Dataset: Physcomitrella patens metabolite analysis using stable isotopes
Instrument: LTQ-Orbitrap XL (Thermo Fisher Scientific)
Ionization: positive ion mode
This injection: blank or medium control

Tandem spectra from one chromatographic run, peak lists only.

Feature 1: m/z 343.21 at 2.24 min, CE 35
VERY STRONG at m/z 301.92 325.01.
STRONG at m/z 297.14 298.04 327.02.
MEDIUM at m/z 206.15 234.77 251.10 261.92 308.89 319.59 325.79 328.22 329.30 333.12 334.13 334.83 342.99.

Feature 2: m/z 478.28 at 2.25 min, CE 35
VERY STRONG at m/z 431.89 432.94 436.75 442.06.
STRONG at m/z 437.78 449.45 458.96 459.89 460.76.
MEDIUM at m/z 206.33 284.26 333.29 361.06 372.37 388.85 390.83 455.24 463.04.

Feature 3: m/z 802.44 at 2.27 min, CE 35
VERY STRONG at m/z 369.30 476.89 584.64.
STRONG at m/z 476.07 477.68 585.64.
MEDIUM at m/z 261.17 261.95 367.57 474.12 475.11 582.90 583.53 692.06 692.96.
WEAK at m/z 690.80 754.86 757.21.

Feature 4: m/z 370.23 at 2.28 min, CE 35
VERY STRONG at m/z 324.98 328.72.
STRONG at m/z 311.34 323.91 326.89 329.33 346.81 351.35 353.01 354.97.
MEDIUM at m/z 297.98 307.15 325.88 335.07 340.07 349.43 352.00 354.29.

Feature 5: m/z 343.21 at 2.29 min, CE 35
VERY STRONG at m/z 301.88 325.08.
STRONG at m/z 261.17 261.87 297.14 298.07 327.83.
MEDIUM at m/z 189.89 199.24 248.79 270.83 272.17 279.44 303.11 308.94 316.82 319.83 326.07.

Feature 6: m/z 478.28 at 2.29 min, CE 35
VERY STRONG at m/z 432.01 436.83 460.86.
STRONG at m/z 437.70 442.11 450.50 455.48 462.99.
MEDIUM at m/z 275.02 287.42 331.92 396.43 404.62 414.40 435.13 438.75 439.63 443.08.

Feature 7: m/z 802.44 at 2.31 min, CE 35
VERY STRONG at m/z 716.70.
STRONG at m/z 550.43 749.11.
MEDIUM at m/z 268.24 546.02.

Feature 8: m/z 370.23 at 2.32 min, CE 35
VERY STRONG at m/z 325.13 328.90 351.91.
STRONG at m/z 307.22 311.34 312.24 324.11 327.26 349.68 353.07 355.07.
MEDIUM at m/z 215.92 280.09 310.55 346.51 354.02 355.91 358.54.

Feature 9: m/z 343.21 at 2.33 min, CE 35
VERY STRONG at m/z 301.86 324.94.
STRONG at m/z 296.80 297.92 326.98.
MEDIUM at m/z 196.97 261.65 280.15 283.11 287.02 302.79 315.89 319.93 325.94 328.46 329.15.
WEAK at m/z 270.93 322.81.

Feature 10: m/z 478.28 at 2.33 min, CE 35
VERY STRONG at m/z 436.76.
STRONG at m/z 371.03 414.05 431.68 433.30 438.08 442.34 454.54 459.75 463.15.
MEDIUM at m/z 315.81 398.30 403.93 414.94 419.78 424.90 450.56 461.04.

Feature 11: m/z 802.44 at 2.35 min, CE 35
VERY STRONG at m/z 369.35 477.19 584.71.
STRONG at m/z 261.74 585.60.
MEDIUM at m/z 261.10 368.32 475.79 582.93 583.83.
WEAK at m/z 367.68 692.08.

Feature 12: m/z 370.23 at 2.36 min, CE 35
VERY STRONG at m/z 328.96.
STRONG at m/z 311.33 325.12 346.85 354.47.
MEDIUM at m/z 299.86 306.80 309.94 324.04 326.64 349.37 350.13 351.37 352.03 353.14 355.09 366.70 369.84.

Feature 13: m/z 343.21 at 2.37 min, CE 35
VERY STRONG at m/z 301.87 325.00.
STRONG at m/z 319.75.
MEDIUM at m/z 234.82 261.52 279.33 280.30 287.71 297.14 298.30 299.83 307.09 315.15 317.06 327.07 328.14 329.17 342.89.

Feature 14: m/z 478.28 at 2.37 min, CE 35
VERY STRONG at m/z 436.82 459.74.
STRONG at m/z 288.04 390.95 431.97 437.84 441.86 454.48 460.64 463.61.
MEDIUM at m/z 332.02 357.87 396.24 413.74 445.80 450.89 461.90 467.33.

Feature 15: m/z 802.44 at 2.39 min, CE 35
VERY STRONG at m/z 369.67 476.75 584.65.
STRONG at m/z 261.65 368.80 475.44 477.72 583.37 585.46.
MEDIUM at m/z 474.10 691.72 693.20.
WEAK at m/z 365.98 581.98 690.84.

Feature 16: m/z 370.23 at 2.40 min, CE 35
VERY STRONG at m/z 325.13 328.95.
STRONG at m/z 311.25 324.21 352.06 355.09.
MEDIUM at m/z 261.84 279.16 283.02 326.93 329.89 331.94 335.00 341.95 346.43 353.08 356.40.
WEAK at m/z 327.79.

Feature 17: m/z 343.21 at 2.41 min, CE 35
VERY STRONG at m/z 301.94 324.99.
MEDIUM at m/z 234.59 238.82 261.32 269.16 279.02 279.94 286.88 288.46 297.12 298.49 300.09 303.04 311.22 326.10 327.87 343.13.

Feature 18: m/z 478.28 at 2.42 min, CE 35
VERY STRONG at m/z 432.74 436.59.
STRONG at m/z 406.68 433.71 442.03 449.59 450.31 459.36 460.55.
MEDIUM at m/z 368.54 384.79 413.68 431.95 452.47 454.51 457.33 462.81 466.65.

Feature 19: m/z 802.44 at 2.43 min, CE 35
VERY STRONG at m/z 369.54 476.85 584.74.
STRONG at m/z 261.73 477.53 583.61 585.51.
MEDIUM at m/z 368.42 474.78 475.68 582.03 691.07 692.33 693.21.
WEAK at m/z 260.86.

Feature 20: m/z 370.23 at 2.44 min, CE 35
VERY STRONG at m/z 328.81.
STRONG at m/z 323.84 324.99.
MEDIUM at m/z 277.97 289.83 311.09 312.13 327.13 329.67 333.81 345.90 346.90 349.48 351.34 352.10 352.98 354.93 362.69.

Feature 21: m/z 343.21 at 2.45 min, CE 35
VERY STRONG at m/z 301.89 325.07.
STRONG at m/z 297.29.
MEDIUM at m/z 234.80 261.93 269.08 284.49 297.96 298.75 300.86 305.07 319.93 326.07 327.66 329.02 342.82.
WEAK at m/z 195.99 217.39.

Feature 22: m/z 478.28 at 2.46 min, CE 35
VERY STRONG at m/z 436.72 459.77.
STRONG at m/z 367.04 405.87 431.87 432.86 463.04.
MEDIUM at m/z 260.93 308.98 325.16 363.90 392.99 397.15 433.57 442.02 442.89 454.85 461.51.

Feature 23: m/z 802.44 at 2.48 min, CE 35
VERY STRONG at m/z 369.07 369.83 476.36 477.47 584.40.
STRONG at m/z 261.99 368.14 585.51.
MEDIUM at m/z 261.29 474.17 475.38 583.20 690.93 692.33.
WEAK at m/z 693.20.

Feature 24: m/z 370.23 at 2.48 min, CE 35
VERY STRONG at m/z 325.12 328.89.
STRONG at m/z 346.69 351.90 354.32.
MEDIUM at m/z 194.23 307.20 311.25 323.94 326.91 329.74 333.81 338.68 342.84 353.02 354.96 355.95 370.13.

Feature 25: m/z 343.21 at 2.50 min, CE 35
VERY STRONG at m/z 301.96 325.11.
STRONG at m/z 297.01.
MEDIUM at m/z 154.34 234.90 261.49 273.16 279.23 280.22 298.00 299.14 300.38 315.76 319.96 321.93 326.06 327.12 328.03.

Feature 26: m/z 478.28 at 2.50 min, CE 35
VERY STRONG at m/z 437.01 441.96 459.91.
STRONG at m/z 306.98 316.73 366.98 386.66 396.64 406.13 431.83 435.96 450.39 454.35 455.58 460.91 462.72.
MEDIUM at m/z 414.96 425.06.

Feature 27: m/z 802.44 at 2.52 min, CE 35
VERY STRONG at m/z 369.38 476.79 584.61.
STRONG at m/z 261.75 475.73 477.61.
MEDIUM at m/z 368.20 582.71 583.57 585.64 691.38 692.37 693.09.
WEAK at m/z 581.90.

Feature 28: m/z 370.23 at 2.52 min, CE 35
VERY STRONG at m/z 325.10 328.89.
STRONG at m/z 351.92 352.96 354.90.
MEDIUM at m/z 176.92 254.04 298.08 306.95 310.46 311.29 312.22 323.84 327.18 343.05 346.59 350.95 361.16.

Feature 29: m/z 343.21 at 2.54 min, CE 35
VERY STRONG at m/z 297.56 301.98 324.98.
STRONG at m/z 261.76 319.59 327.10.
MEDIUM at m/z 118.99 228.34 230.99 241.33 271.18 302.81 315.24 322.64 326.07 327.87 334.14 342.95.

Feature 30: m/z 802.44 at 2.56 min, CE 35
VERY STRONG at m/z 369.56 477.35 584.22 585.29.
STRONG at m/z 261.51 368.65 476.31.
MEDIUM at m/z 475.57 581.62 582.76 691.32.
WEAK at m/z 262.17 366.94 473.50 693.14.

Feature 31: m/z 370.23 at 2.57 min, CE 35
VERY STRONG at m/z 324.01 325.12 329.19.
STRONG at m/z 307.28 327.11 328.58 330.07 351.86 355.02.
MEDIUM at m/z 239.51 280.14 311.42 312.29 334.07 346.92 353.00 356.05 366.59.

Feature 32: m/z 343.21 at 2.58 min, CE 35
VERY STRONG at m/z 301.87 325.04.
STRONG at m/z 314.75 325.98 327.06.
MEDIUM at m/z 127.18 234.71 240.23 261.54 274.18 297.26 297.94 299.20 302.63 319.03 319.84 327.78 329.20.

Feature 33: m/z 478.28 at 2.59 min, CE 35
VERY STRONG at m/z 436.80 459.65 463.77.
STRONG at m/z 316.90 348.18 395.95 431.35 432.10 432.82 435.67 441.78 450.11.
MEDIUM at m/z 318.87 421.77 449.01 452.44 454.57 460.75.

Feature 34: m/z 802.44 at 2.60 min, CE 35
VERY STRONG at m/z 369.42 477.20.
STRONG at m/z 261.87 476.15 584.79 585.47.
MEDIUM at m/z 261.06 474.82 582.37 583.42 584.11 692.89.
WEAK at m/z 473.63 691.89.

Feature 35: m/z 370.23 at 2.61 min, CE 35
VERY STRONG at m/z 328.94.
STRONG at m/z 325.04 354.60.
MEDIUM at m/z 298.01 307.38 308.17 311.23 313.20 323.93 325.86 327.17 329.62 334.86 346.77 351.60 352.44.
WEAK at m/z 285.07 288.78.

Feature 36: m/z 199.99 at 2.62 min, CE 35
VERY STRONG at m/z 158.99.
WEAK at m/z 74.16 176.90.

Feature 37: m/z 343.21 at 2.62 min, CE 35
VERY STRONG at m/z 301.97 325.05.
STRONG at m/z 319.78.
MEDIUM at m/z 154.04 234.74 261.43 262.12 271.10 274.79 279.39 297.07 298.08 302.95 311.21 314.45 326.11 327.13 327.83.

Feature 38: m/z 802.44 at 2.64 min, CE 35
VERY STRONG at m/z 369.50 477.31.
STRONG at m/z 261.64 368.76 583.72 584.39 585.02 585.63.
MEDIUM at m/z 261.04 475.50 476.27 582.68 692.68.
WEAK at m/z 262.25 474.50 691.03 691.94.

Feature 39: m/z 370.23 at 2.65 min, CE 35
VERY STRONG at m/z 329.03 351.75.
STRONG at m/z 324.19 325.05 352.99 354.80.
MEDIUM at m/z 244.30 250.91 261.69 310.50 311.30 312.08 313.90 327.02 328.31 329.87 346.43 355.86.

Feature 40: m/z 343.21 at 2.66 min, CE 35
VERY STRONG at m/z 296.79 301.99 325.02.
STRONG at m/z 261.51 327.82.
MEDIUM at m/z 149.17 194.46 196.49 255.45 280.16 283.18 297.69 298.44 299.41 310.97 319.72 325.72 326.90.

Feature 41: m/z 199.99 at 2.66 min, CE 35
VERY STRONG at m/z 158.95.
WEAK at m/z 74.08 176.89.

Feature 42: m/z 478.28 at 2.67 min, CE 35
VERY STRONG at m/z 432.74 436.63 459.96.
STRONG at m/z 284.15 371.06 415.14 442.69 454.89 462.76.
MEDIUM at m/z 274.99 330.88 336.40 397.74 418.73 419.88 437.87 441.90 445.91.

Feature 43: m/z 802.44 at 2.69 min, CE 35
VERY STRONG at m/z 369.56 476.72 477.55 584.79.
STRONG at m/z 261.89 368.45 475.57 583.39 585.52 692.12.
MEDIUM at m/z 261.27 367.04 473.97 584.04 690.97 693.30.
WEAK at m/z 781.16.

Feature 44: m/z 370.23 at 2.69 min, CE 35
VERY STRONG at m/z 325.00 328.25 328.89.
STRONG at m/z 311.07 323.91 329.98 351.79 354.56.
MEDIUM at m/z 223.05 272.08 280.03 283.00 310.31 312.26 345.76 352.80 353.78 355.28.

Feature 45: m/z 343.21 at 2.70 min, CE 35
VERY STRONG at m/z 301.94 325.06.
STRONG at m/z 296.82 297.99 300.90 319.87.
MEDIUM at m/z 127.07 194.18 234.82 261.57 299.13 312.15 315.74 322.48 325.97 327.52 329.09 334.34.

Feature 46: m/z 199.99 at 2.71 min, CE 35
VERY STRONG at m/z 159.03.
WEAK at m/z 74.11 176.88.

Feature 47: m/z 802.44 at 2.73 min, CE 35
VERY STRONG at m/z 369.55 477.06.
STRONG at m/z 261.78 368.73 583.44 584.49 585.36.
MEDIUM at m/z 474.93 476.03 582.26 692.69.
WEAK at m/z 261.01 367.41 478.11 691.80 693.40.

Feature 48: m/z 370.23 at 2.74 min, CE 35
VERY STRONG at m/z 325.16 328.97 352.02.
STRONG at m/z 311.13 324.09 346.62 352.90 355.04.
MEDIUM at m/z 177.08 261.67 282.28 283.15 290.03 310.35 327.16 328.05 330.12 351.36.

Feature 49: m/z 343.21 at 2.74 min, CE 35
VERY STRONG at m/z 302.01 324.98.
STRONG at m/z 297.05 298.15.
MEDIUM at m/z 260.99 261.71 280.24 283.05 299.25 314.90 319.41 320.23 326.28 327.05 328.23 329.11 335.98.
WEAK at m/z 216.86.

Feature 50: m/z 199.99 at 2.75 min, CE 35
VERY STRONG at m/z 158.94.
WEAK at m/z 176.79.

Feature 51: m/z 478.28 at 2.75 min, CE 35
VERY STRONG at m/z 436.97 454.35 460.02.
STRONG at m/z 431.63 442.03 462.86 469.19.
MEDIUM at m/z 316.98 352.41 385.78 406.87 422.65 433.11 434.20 435.84 458.14 458.86 464.30.

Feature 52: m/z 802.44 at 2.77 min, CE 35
VERY STRONG at m/z 369.43 476.82 477.65 584.74.
STRONG at m/z 261.83 583.53 585.58.
MEDIUM at m/z 261.07 367.97 368.64 475.27 475.90 691.05 693.00.
WEAK at m/z 693.63.

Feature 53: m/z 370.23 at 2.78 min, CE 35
VERY STRONG at m/z 328.79 352.01.
STRONG at m/z 311.22 323.88 324.79 325.78 329.93 354.21.
MEDIUM at m/z 177.08 278.13 297.94 322.81 327.12 347.01 349.54 352.84 354.92 370.07.

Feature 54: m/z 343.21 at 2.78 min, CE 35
VERY STRONG at m/z 297.00 298.19 301.73 325.05.
STRONG at m/z 234.82 261.75 287.20 303.07 319.80 327.10 327.89 329.00.
MEDIUM at m/z 251.90 299.26 307.00 321.09 326.06 342.98.

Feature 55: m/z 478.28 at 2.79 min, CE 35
VERY STRONG at m/z 437.01 459.56 460.69.
STRONG at m/z 357.48 393.38 415.18 431.94 432.83 435.84 437.80 450.29 451.01.
MEDIUM at m/z 315.74 372.99 396.48 422.11 442.02 445.08.

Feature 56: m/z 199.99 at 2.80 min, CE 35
VERY STRONG at m/z 159.00.
WEAK at m/z 176.88.

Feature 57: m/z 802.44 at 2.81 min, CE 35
VERY STRONG at m/z 369.42 476.73 477.62 585.59.
STRONG at m/z 261.52 368.27 584.08 584.86.
MEDIUM at m/z 474.68 475.59 582.86 692.52.
WEAK at m/z 472.75 473.43.

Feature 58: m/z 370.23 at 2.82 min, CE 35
VERY STRONG at m/z 325.12 328.93.
STRONG at m/z 311.31 351.97 355.01.
MEDIUM at m/z 240.95 278.14 297.97 298.90 306.90 312.16 323.90 327.25 330.13 346.52 350.97 352.86 361.15.

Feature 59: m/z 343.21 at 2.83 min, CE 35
VERY STRONG at m/z 301.89 325.09.
STRONG at m/z 307.07 327.05 329.02.
MEDIUM at m/z 194.38 234.88 237.80 255.10 261.94 265.45 296.90 297.64 303.06 316.91 320.97 327.97 342.91.

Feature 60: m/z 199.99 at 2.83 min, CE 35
VERY STRONG at m/z 158.97.
WEAK at m/z 74.02 176.88.

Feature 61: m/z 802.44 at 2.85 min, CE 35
VERY STRONG at m/z 369.46 584.67.
STRONG at m/z 476.85 477.50 585.55.
MEDIUM at m/z 261.26 261.98 368.02 475.18 476.19 582.89 583.56 692.69.
WEAK at m/z 755.61.

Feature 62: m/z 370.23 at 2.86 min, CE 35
VERY STRONG at m/z 328.94.
STRONG at m/z 324.17 325.08 351.85.
MEDIUM at m/z 275.79 281.26 308.15 310.18 311.42 326.03 327.09 329.98 343.23 349.72 353.00 354.06 355.02 361.11.

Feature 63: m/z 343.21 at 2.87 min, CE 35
VERY STRONG at m/z 301.77 324.83 326.98.
STRONG at m/z 297.23 322.68 325.53 327.93 334.31.
MEDIUM at m/z 169.05 211.31 234.79 236.88 261.63 280.31 285.19 313.71 319.97 329.09.

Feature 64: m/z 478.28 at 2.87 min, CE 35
VERY STRONG at m/z 437.02.
STRONG at m/z 361.93 432.92 437.89 455.17 459.82 460.69.
MEDIUM at m/z 333.24 390.67 419.04 422.77 431.73 435.92 441.17 442.00 450.46 461.56 462.71.

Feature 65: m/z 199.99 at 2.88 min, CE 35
VERY STRONG at m/z 158.94.
WEAK at m/z 74.09 176.82.

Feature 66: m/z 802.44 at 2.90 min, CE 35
VERY STRONG at m/z 369.44 477.29 585.33.
STRONG at m/z 261.83 368.57 476.13 583.58 584.47.
MEDIUM at m/z 260.98 474.77 582.30 692.50.
WEAK at m/z 691.19 691.81 693.46.

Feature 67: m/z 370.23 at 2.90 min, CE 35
VERY STRONG at m/z 328.99.
STRONG at m/z 311.32 325.21 346.16 352.00 355.02.
MEDIUM at m/z 278.01 283.10 307.07 310.11 323.81 325.97 327.06 329.85 343.06 346.92 353.93 362.44.

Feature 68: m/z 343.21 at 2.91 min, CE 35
VERY STRONG at m/z 301.73 324.86.
STRONG at m/z 297.19.
MEDIUM at m/z 234.96 261.64 271.07 298.06 299.38 303.08 308.77 320.04 325.91 327.04 328.01 329.01 334.48 335.97 342.94.

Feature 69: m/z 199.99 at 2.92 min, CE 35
VERY STRONG at m/z 158.94.
WEAK at m/z 74.10 176.86.

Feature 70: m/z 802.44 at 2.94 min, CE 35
VERY STRONG at m/z 369.45 477.26 584.15 585.06.
STRONG at m/z 261.86 476.29 585.82.
MEDIUM at m/z 261.11 368.64 475.13 581.80 582.73 691.05 692.05 692.85.
WEAK at m/z 367.32 473.28 693.56.

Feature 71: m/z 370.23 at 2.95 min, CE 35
VERY STRONG at m/z 325.04 328.87.
STRONG at m/z 311.18 324.17 327.02 351.86 353.98 354.91 355.78.
MEDIUM at m/z 269.42 307.07 312.24 326.16 328.24 329.88 334.86 340.65 349.33.

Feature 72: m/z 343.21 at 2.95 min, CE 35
VERY STRONG at m/z 301.93 325.03.
STRONG at m/z 261.60 297.11 325.92.
MEDIUM at m/z 227.31 234.56 244.86 260.94 279.72 298.14 299.29 301.17 307.20 317.01 320.65 327.09 328.74.

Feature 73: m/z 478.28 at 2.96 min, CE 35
VERY STRONG at m/z 431.65 432.92 436.92 459.74.
STRONG at m/z 434.31 437.84 441.96 454.94 460.76.
MEDIUM at m/z 194.30 318.86 332.19 373.18 433.62 448.08 453.99 461.85 462.74.

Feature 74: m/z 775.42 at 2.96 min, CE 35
VERY STRONG at m/z 775.39.
MEDIUM at m/z 700.58.
